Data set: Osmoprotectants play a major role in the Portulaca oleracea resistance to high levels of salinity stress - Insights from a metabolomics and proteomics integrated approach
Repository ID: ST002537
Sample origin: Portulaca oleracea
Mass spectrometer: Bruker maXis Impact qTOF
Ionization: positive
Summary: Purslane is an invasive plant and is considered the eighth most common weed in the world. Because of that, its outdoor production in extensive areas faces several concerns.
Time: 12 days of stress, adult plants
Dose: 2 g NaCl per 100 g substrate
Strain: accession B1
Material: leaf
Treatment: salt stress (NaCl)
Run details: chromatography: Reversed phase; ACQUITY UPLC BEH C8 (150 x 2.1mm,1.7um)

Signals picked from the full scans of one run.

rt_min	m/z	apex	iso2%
2.72	738.506	2.3e4	-
2.72	585.413	9.9e3	15
2.72	601.387	8.1e3	18
2.73	690.507	4.5e3	15
2.73	760.489	2.5e3	-
2.77	780.554	2.7e5	12
2.77	723.517	1.1e4	14
2.77	740.542	8.5e3	-
2.77	745.498	4.7e3	-
2.77	938.511	2.7e3	26
2.77	551.504	1.3e4	11
2.77	802.537	1.2e4	17
2.77	1194.819	3.8e3	36
2.79	742.539	3.6e3	-
2.80	311.295	2.9e3	-
2.82	717.525	2.5e3	-
2.83	749.532	4.8e3	-
2.83	716.520	3.3e3	-
2.85	777.550	3.0e3	-
2.86	815.507	4.9e4	22
2.86	577.518	4.9e3	-
2.86	750.536	2.9e3	-
2.86	867.519	2.8e3	-
2.87	799.533	1.4e5	14
2.87	794.578	1.3e5	14
2.87	615.498	1.2e4	13
2.87	766.559	6.6e3	26
2.87	1576.077	2.9e3	52
2.88	730.538	2.3e3	-
2.89	446.372	2.9e3	-
2.92	667.415	2.7e3	-
2.93	594.473	2.7e4	12
2.93	615.402	2.7e4	-
2.93	617.405	4.3e3	-
2.94	397.384	7.7e4	6
2.94	599.429	5.6e4	11
2.94	1175.868	1.1e4	39
2.95	939.601	1.4e4	23
2.95	934.646	1.1e4	21
2.96	616.406	1.1e4	-
2.97	1045.804	5.3e3	33
3.02	469.366	3.9e4	8
3.02	429.373	1.3e5	-
3.02	485.340	2.1e4	13
3.02	915.741	9.3e3	29
3.04	447.382	3.9e3	-
3.05	736.489	2.4e3	-
3.06	714.506	1.7e4	-
3.07	445.368	1.0e4	-
3.09	501.334	2.3e3	-
3.10	756.554	2.6e5	12
3.10	740.522	2.3e4	16
3.10	846.523	2.7e3	-
3.11	778.535	1.3e4	-
3.11	446.372	3.8e3	-
3.11	762.504	3.5e3	19
3.11	914.510	3.1e3	24
3.12	453.334	2.8e3	-
3.12	794.509	2.7e3	31
3.12	431.352	4.2e4	7
3.13	759.563	6.7e3	-
3.13	409.383	3.3e3	-
3.13	465.350	3.1e3	-
3.14	485.357	2.4e3	-
3.17	804.552	1.4e4	-
3.17	451.358	3.4e3	-
3.17	601.444	3.1e3	-
3.17	872.538	3.0e3	24
3.17	491.349	2.5e3	-
3.17	782.570	3.1e5	-
3.17	940.526	2.9e3	-
3.18	965.617	1.3e4	-
3.19	805.555	7.9e3	-
3.19	744.554	4.1e3	-
3.20	960.662	1.2e4	20
3.21	784.576	3.7e4	5
3.21	966.621	8.2e3	-
3.21	770.577	5.7e3	18
3.21	791.507	4.0e3	27
3.21	405.373	2.9e3	-
3.22	775.533	8.0e3	18
3.22	981.592	2.3e3	-
3.22	788.625	2.9e3	-
3.23	490.474	1.1e4	10
3.23	810.607	3.4e3	24
3.23	806.558	2.6e3	-
3.27	820.526	4.5e3	-
3.27	617.514	2.9e3	-
3.27	801.549	5.0e4	16
3.28	796.594	3.3e4	20
3.28	817.523	2.2e4	27
3.29	910.646	3.4e3	-
3.30	465.392	4.7e3	-
3.31	915.602	3.7e3	-
3.31	443.410	3.3e3	-
3.42	732.554	2.6e3	-
3.43	941.617	4.5e3	30
3.43	936.662	3.4e3	26
3.47	429.241	5.8e3	-
3.48	738.504	5.2e3	20
3.48	417.371	5.0e3	-
3.48	415.357	3.7e3	-
3.50	416.365	6.8e3	-
3.50	760.487	2.8e3	-
3.51	716.523	3.2e4	-
3.51	651.439	3.9e3	-
3.52	454.321	4.7e3	-
3.56	758.571	3.8e5	-
3.56	848.539	4.3e3	-
3.56	635.463	2.9e3	-
3.56	630.509	2.8e3	-
3.57	780.552	1.7e4	-
3.57	761.579	7.6e3	-
3.57	916.526	4.8e3	23
3.59	760.576	3.7e4	-
3.61	796.525	3.8e3	-
3.62	742.538	7.6e3	-
3.67	967.633	1.1e4	25
3.67	962.678	7.6e3	25
3.69	807.570	5.8e3	-
3.70	793.523	3.7e3	-
3.70	942.541	3.1e3	-
3.71	784.586	2.0e5	13
3.71	777.549	8.1e3	18
3.71	772.593	4.9e3	18
3.72	806.567	1.1e4	-
3.72	874.554	2.3e3	-
3.73	822.540	3.1e3	-
3.76	746.569	3.3e3	-
3.83	798.609	9.4e3	23
3.84	803.564	1.7e4	17
3.84	819.538	6.2e3	27
3.85	929.503	1.1e4	47
3.85	906.513	1.1e4	-
3.85	945.478	3.7e3	70
3.86	907.521	6.1e4	42
3.87	932.508	2.4e3	-
3.91	421.402	2.7e3	-
3.92	429.373	1.1e5	-
3.92	430.380	8.8e4	-
3.92	381.410	2.4e3	-
3.96	897.711	3.6e3	-
3.97	881.736	8.5e3	-
3.99	468.337	2.5e4	-
3.99	445.368	2.3e4	18
3.99	452.363	1.2e4	-
3.99	501.334	2.9e3	-
4.00	431.389	1.6e5	5
4.00	469.342	1.5e4	-
4.00	453.369	1.1e4	8
4.00	772.585	6.0e3	21
4.00	485.359	4.0e3	-
4.01	734.569	4.1e3	-
4.04	819.539	3.3e3	-
4.05	816.656	1.0e4	-
4.07	817.659	6.2e3	-
4.08	838.638	1.4e4	22
4.08	718.538	9.1e3	-
4.09	854.612	3.5e3	27
4.10	637.480	5.8e3	-
4.11	653.454	7.4e3	24
4.11	518.504	9.5e3	10
4.11	632.525	6.5e3	15
4.12	638.483	2.7e3	-
4.15	918.542	4.1e3	-
4.17	782.568	1.4e4	-
4.17	850.554	3.4e3	-
4.18	798.541	2.6e3	-
4.19	760.586	2.4e5	12
4.21	919.546	2.3e3	-
4.21	413.267	8.6e3	-
4.26	779.564	3.3e3	-
4.27	969.648	2.9e3	31
4.34	774.608	2.6e3	-
4.37	744.554	8.7e3	18
4.37	876.570	2.4e3	-
4.38	789.610	5.1e3	-
4.41	953.562	2.7e3	-
4.41	716.595	2.4e3	-
4.44	786.601	1.5e5	14
4.44	808.583	8.7e3	20
4.45	944.557	2.6e3	-
4.48	445.368	4.2e3	-
4.50	852.654	2.7e3	-
4.53	533.412	3.0e3	-
4.53	821.554	2.9e3	-
4.54	517.438	2.4e3	-
4.56	685.436	7.3e3	-
4.57	663.454	4.1e4	13
4.57	701.410	9.2e3	-
4.58	680.480	1.6e4	15
4.61	800.624	4.1e3	24
4.61	805.581	7.1e3	-
4.66	629.454	1.4e4	17
4.66	613.480	1.1e4	-
4.66	608.525	1.0e4	-
4.66	591.498	2.7e3	-
4.66	774.601	4.6e3	16
4.70	471.396	3.2e3	-
4.72	455.422	5.2e3	-
